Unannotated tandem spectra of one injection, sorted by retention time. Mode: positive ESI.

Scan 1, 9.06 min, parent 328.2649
pico m/z 75.0265, int. 999
pico m/z 93.0368, int. 339
pico m/z 98.9842, int. 307
pico m/z 117.0728, int. 210
pico m/z 304.2286, int. 182
pico m/z 286.2186, int. 111
pico m/z 76.0260, int. 30
pico m/z 93.0701, int. 26
pico m/z 287.2219, int. 25
pico m/z 305.2310, int. 23

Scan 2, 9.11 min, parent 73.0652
pico m/z 73.0652, int. 999
pico m/z 56.0501, int. 153
pico m/z 65.9737, int. 129
pico m/z 53.4207, int. 122
pico m/z 50.1806, int. 115
pico m/z 71.0807, int. 112
pico m/z 50.5971, int. 110
pico m/z 55.7811, int. 97

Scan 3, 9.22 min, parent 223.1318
pico m/z 149.0228, int. 999
pico m/z 223.1319, int. 706
pico m/z 177.0540, int. 100
pico m/z 150.0261, int. 65

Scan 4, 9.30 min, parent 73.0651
pico m/z 73.0653, int. 999
pico m/z 55.0549, int. 140

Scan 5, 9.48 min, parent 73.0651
pico m/z 73.0651, int. 999
pico m/z 55.0547, int. 189
pico m/z 69.1400, int. 159

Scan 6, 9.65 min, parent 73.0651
pico m/z 73.0652, int. 999
pico m/z 60.8624, int. 169
pico m/z 53.5835, int. 151

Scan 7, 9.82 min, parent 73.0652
pico m/z 73.0652, int. 999
pico m/z 56.0500, int. 212
pico m/z 65.5541, int. 154

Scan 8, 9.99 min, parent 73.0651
pico m/z 73.0652, int. 999
pico m/z 64.7229, int. 120
pico m/z 56.0500, int. 115
pico m/z 69.1356, int. 109
pico m/z 51.9015, int. 101
pico m/z 54.3368, int. 88

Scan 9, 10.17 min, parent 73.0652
pico m/z 73.0653, int. 999
pico m/z 57.0003, int. 150
pico m/z 53.6443, int. 150
pico m/z 51.8568, int. 132

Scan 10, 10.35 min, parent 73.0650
pico m/z 73.0653, int. 999
pico m/z 68.1960, int. 109
pico m/z 68.8836, int. 106
pico m/z 63.6395, int. 91
pico m/z 54.2637, int. 87
pico m/z 54.7852, int. 86
pico m/z 61.2082, int. 82

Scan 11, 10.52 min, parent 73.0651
pico m/z 73.0652, int. 999
pico m/z 62.1425, int. 166
pico m/z 54.9792, int. 152
pico m/z 54.8811, int. 142

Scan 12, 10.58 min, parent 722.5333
pico m/z 368.2574, int. 999
pico m/z 377.2661, int. 140
pico m/z 369.2614, int. 103
pico m/z 169.0280, int. 23

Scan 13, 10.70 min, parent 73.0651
pico m/z 73.0654, int. 999
pico m/z 51.4367, int. 188
pico m/z 54.0614, int. 181

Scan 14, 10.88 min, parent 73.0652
pico m/z 73.0653, int. 999
pico m/z 62.1723, int. 207
pico m/z 63.9197, int. 199
pico m/z 53.4223, int. 198
pico m/z 53.6978, int. 160

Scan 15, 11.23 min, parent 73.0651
pico m/z 73.0650, int. 999
pico m/z 56.5320, int. 535
pico m/z 67.7529, int. 424
pico m/z 60.6997, int. 411
pico m/z 50.0157, int. 393

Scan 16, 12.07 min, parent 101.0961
pico m/z 59.0610, int. 999
pico m/z 58.0658, int. 560
pico m/z 74.0966, int. 150
pico m/z 59.0734, int. 130

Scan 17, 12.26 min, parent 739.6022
pico m/z 381.2957, int. 999
pico m/z 341.3029, int. 389
pico m/z 359.3137, int. 258
pico m/z 382.2992, int. 124
pico m/z 342.3060, int. 88
pico m/z 360.3166, int. 74
pico m/z 376.3385, int. 37
pico m/z 346.2756, int. 25
pico m/z 328.2649, int. 23
pico m/z 397.2713, int. 20

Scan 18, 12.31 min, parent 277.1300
pico m/z 157.0490, int. 999
pico m/z 115.0390, int. 281
pico m/z 129.0181, int. 239
pico m/z 105.0182, int. 48
pico m/z 204.9919, int. 44
pico m/z 158.0527, int. 42

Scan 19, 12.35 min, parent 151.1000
pico m/z 89.0599, int. 999
pico m/z 73.0651, int. 810
pico m/z 135.1012, int. 311
pico m/z 59.0497, int. 82

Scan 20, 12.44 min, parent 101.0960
pico m/z 59.0609, int. 999
pico m/z 58.0657, int. 615
pico m/z 74.0968, int. 217
pico m/z 72.9194, int. 190

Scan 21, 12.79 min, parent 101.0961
pico m/z 59.0609, int. 999
pico m/z 74.0969, int. 261
pico m/z 60.4728, int. 146

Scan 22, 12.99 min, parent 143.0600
pico m/z 143.0629, int. 999
pico m/z 69.0451, int. 466
pico m/z 75.0263, int. 128
pico m/z 93.0369, int. 47

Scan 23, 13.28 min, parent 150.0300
pico m/z 73.0653, int. 999
pico m/z 150.0262, int. 455
pico m/z 59.0496, int. 453
pico m/z 74.0687, int. 76
pico m/z 87.8675, int. 55

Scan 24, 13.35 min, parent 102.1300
pico m/z 102.1277, int. 999
pico m/z 74.0967, int. 164
pico m/z 58.0657, int. 37
pico m/z 97.0613, int. 32

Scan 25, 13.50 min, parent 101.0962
pico m/z 59.0609, int. 999
pico m/z 74.0971, int. 119
pico m/z 88.8619, int. 71
pico m/z 80.8798, int. 70

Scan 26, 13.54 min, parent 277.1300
pico m/z 157.0490, int. 999
pico m/z 115.0390, int. 200
pico m/z 129.0181, int. 186
pico m/z 243.9279, int. 51
pico m/z 182.8994, int. 46
pico m/z 172.8099, int. 42
pico m/z 114.0914, int. 39

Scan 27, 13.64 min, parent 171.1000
pico m/z 171.0988, int. 999
pico m/z 89.0713, int. 309
pico m/z 72.0449, int. 103
pico m/z 131.8794, int. 70

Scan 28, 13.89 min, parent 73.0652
pico m/z 73.0652, int. 999
pico m/z 70.9381, int. 237
pico m/z 63.8258, int. 183

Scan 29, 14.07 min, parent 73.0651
pico m/z 73.0654, int. 999
pico m/z 56.0501, int. 371

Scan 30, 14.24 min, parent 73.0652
pico m/z 73.0652, int. 999
pico m/z 62.6926, int. 186

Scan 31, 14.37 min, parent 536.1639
pico m/z 299.0601, int. 999
pico m/z 149.0443, int. 532
pico m/z 281.0499, int. 351
pico m/z 73.0473, int. 280
pico m/z 344.9717, int. 224
pico m/z 167.0551, int. 145
pico m/z 297.7583, int. 91
pico m/z 239.0953, int. 81
pico m/z 362.2255, int. 80
pico m/z 172.1704, int. 72
pico m/z 72.9204, int. 64
pico m/z 116.0852, int. 63
pico m/z 103.0981, int. 61
pico m/z 79.9021, int. 53

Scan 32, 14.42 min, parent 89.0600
pico m/z 72.0449, int. 999
pico m/z 72.0813, int. 279
pico m/z 56.9654, int. 252
pico m/z 61.0290, int. 96
pico m/z 89.0598, int. 46

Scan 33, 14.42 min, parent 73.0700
pico m/z 55.0547, int. 999
pico m/z 56.0499, int. 770
pico m/z 69.3365, int. 724
pico m/z 53.4244, int. 602
pico m/z 66.6851, int. 559
pico m/z 52.3550, int. 521

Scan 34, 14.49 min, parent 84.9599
pico m/z 56.9653, int. 999
pico m/z 84.9601, int. 957
pico m/z 67.0171, int. 319
pico m/z 67.0548, int. 291
pico m/z 57.9831, int. 153

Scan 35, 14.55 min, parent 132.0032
pico m/z 72.9375, int. 999
pico m/z 113.9635, int. 859
pico m/z 88.0044, int. 479
pico m/z 115.9639, int. 457
pico m/z 97.0096, int. 257
pico m/z 90.9479, int. 231
pico m/z 117.9593, int. 194
pico m/z 89.0021, int. 177
pico m/z 98.0073, int. 100
pico m/z 73.0652, int. 50
pico m/z 98.9614, int. 33
pico m/z 114.9648, int. 31
pico m/z 78.9993, int. 24
pico m/z 60.0450, int. 23
pico m/z 106.0148, int. 23
pico m/z 100.0138, int. 22
pico m/z 116.9715, int. 21

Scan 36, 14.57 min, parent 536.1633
pico m/z 299.0601, int. 999
pico m/z 281.0499, int. 579
pico m/z 149.0443, int. 465
pico m/z 167.0552, int. 127
pico m/z 73.0472, int. 115
pico m/z 300.0616, int. 102
pico m/z 282.0522, int. 87
pico m/z 344.9733, int. 85
pico m/z 298.6839, int. 65
pico m/z 52.0479, int. 58
pico m/z 196.1502, int. 54
pico m/z 56.9151, int. 47

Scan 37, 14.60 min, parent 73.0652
pico m/z 73.0652, int. 999
pico m/z 57.4015, int. 133
pico m/z 51.5045, int. 126
pico m/z 50.6384, int. 108
pico m/z 51.8798, int. 105

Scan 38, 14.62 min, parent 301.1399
pico m/z 237.9072, int. 999
pico m/z 236.8773, int. 830
pico m/z 301.1398, int. 578
pico m/z 219.8965, int. 575
pico m/z 254.8862, int. 379
pico m/z 218.8674, int. 267
pico m/z 206.8872, int. 241
pico m/z 208.8824, int. 214
pico m/z 237.8821, int. 95
pico m/z 113.9394, int. 87
pico m/z 245.0790, int. 81
pico m/z 255.9186, int. 75
pico m/z 84.9604, int. 74
pico m/z 67.9343, int. 60
pico m/z 222.0582, int. 55
pico m/z 252.7987, int. 54
pico m/z 110.8980, int. 49
pico m/z 70.9111, int. 43

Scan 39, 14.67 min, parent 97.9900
pico m/z 87.0043, int. 999
pico m/z 56.9655, int. 519
pico m/z 72.9376, int. 497
pico m/z 90.9478, int. 289
pico m/z 96.0097, int. 147
pico m/z 77.9993, int. 86
pico m/z 81.0702, int. 42
pico m/z 71.0497, int. 32
pico m/z 70.9421, int. 31
pico m/z 86.0066, int. 30
pico m/z 55.9351, int. 28
pico m/z 79.0545, int. 25
pico m/z 68.0393, int. 22
pico m/z 63.9065, int. 21
pico m/z 63.9031, int. 21

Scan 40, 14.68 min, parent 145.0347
pico m/z 122.0190, int. 999
pico m/z 104.0087, int. 274
pico m/z 126.9716, int. 157
pico m/z 103.9557, int. 155
pico m/z 121.9657, int. 110
pico m/z 100.1121, int. 102
pico m/z 85.9457, int. 76
pico m/z 84.9599, int. 65
pico m/z 78.9974, int. 52
pico m/z 97.0078, int. 34
pico m/z 85.0286, int. 30
pico m/z 62.9296, int. 26
pico m/z 81.0703, int. 24

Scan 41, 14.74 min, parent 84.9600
pico m/z 56.9654, int. 999
pico m/z 84.9599, int. 808
pico m/z 67.0169, int. 491
pico m/z 67.0548, int. 386
pico m/z 66.0427, int. 345

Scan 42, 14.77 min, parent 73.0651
pico m/z 73.0652, int. 999
pico m/z 56.0500, int. 118
pico m/z 71.5121, int. 99
pico m/z 53.1918, int. 93
pico m/z 57.1840, int. 90
pico m/z 66.0198, int. 82

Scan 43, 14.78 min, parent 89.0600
pico m/z 72.0449, int. 999
pico m/z 56.9654, int. 203
pico m/z 72.0814, int. 175
pico m/z 89.0598, int. 42

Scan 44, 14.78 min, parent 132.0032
pico m/z 72.9376, int. 999
pico m/z 113.9636, int. 767
pico m/z 90.9479, int. 224
pico m/z 115.9639, int. 135
pico m/z 88.0045, int. 132
pico m/z 97.0097, int. 93
pico m/z 89.0023, int. 60
pico m/z 117.9595, int. 55
pico m/z 73.0653, int. 48
pico m/z 60.0451, int. 28
pico m/z 98.0076, int. 27

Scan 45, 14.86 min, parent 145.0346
pico m/z 122.0190, int. 999
pico m/z 104.0087, int. 273
pico m/z 100.1122, int. 129
pico m/z 103.9558, int. 106
pico m/z 126.9718, int. 96
pico m/z 121.9662, int. 70
pico m/z 84.9600, int. 58
pico m/z 85.9456, int. 47
pico m/z 78.9975, int. 46
pico m/z 97.0079, int. 28
pico m/z 81.0702, int. 24
pico m/z 99.0441, int. 23
pico m/z 67.9353, int. 21
pico m/z 62.9295, int. 20

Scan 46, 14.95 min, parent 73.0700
pico m/z 55.0548, int. 999
pico m/z 56.0502, int. 912
pico m/z 69.7870, int. 718
pico m/z 53.4237, int. 650

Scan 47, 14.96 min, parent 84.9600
pico m/z 56.9653, int. 999
pico m/z 84.9598, int. 712
pico m/z 67.0546, int. 334
pico m/z 67.0169, int. 210
pico m/z 72.9196, int. 135

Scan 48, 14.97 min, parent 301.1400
pico m/z 301.1392, int. 999
pico m/z 237.9074, int. 985
pico m/z 236.8767, int. 613
pico m/z 219.8976, int. 609
pico m/z 254.8862, int. 249
pico m/z 218.8681, int. 170
pico m/z 208.8827, int. 153
pico m/z 245.0775, int. 105
pico m/z 206.8869, int. 105
pico m/z 236.9486, int. 103
pico m/z 245.7971, int. 77
pico m/z 236.9181, int. 74
pico m/z 131.0008, int. 68
pico m/z 63.9027, int. 63

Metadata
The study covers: Bacteria, Fungi
Mass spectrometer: Q Exactive Plus
Preparation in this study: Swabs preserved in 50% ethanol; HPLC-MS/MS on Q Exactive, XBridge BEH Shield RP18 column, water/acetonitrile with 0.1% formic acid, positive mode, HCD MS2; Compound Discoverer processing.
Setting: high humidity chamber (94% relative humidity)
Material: building material coupon swab
Study: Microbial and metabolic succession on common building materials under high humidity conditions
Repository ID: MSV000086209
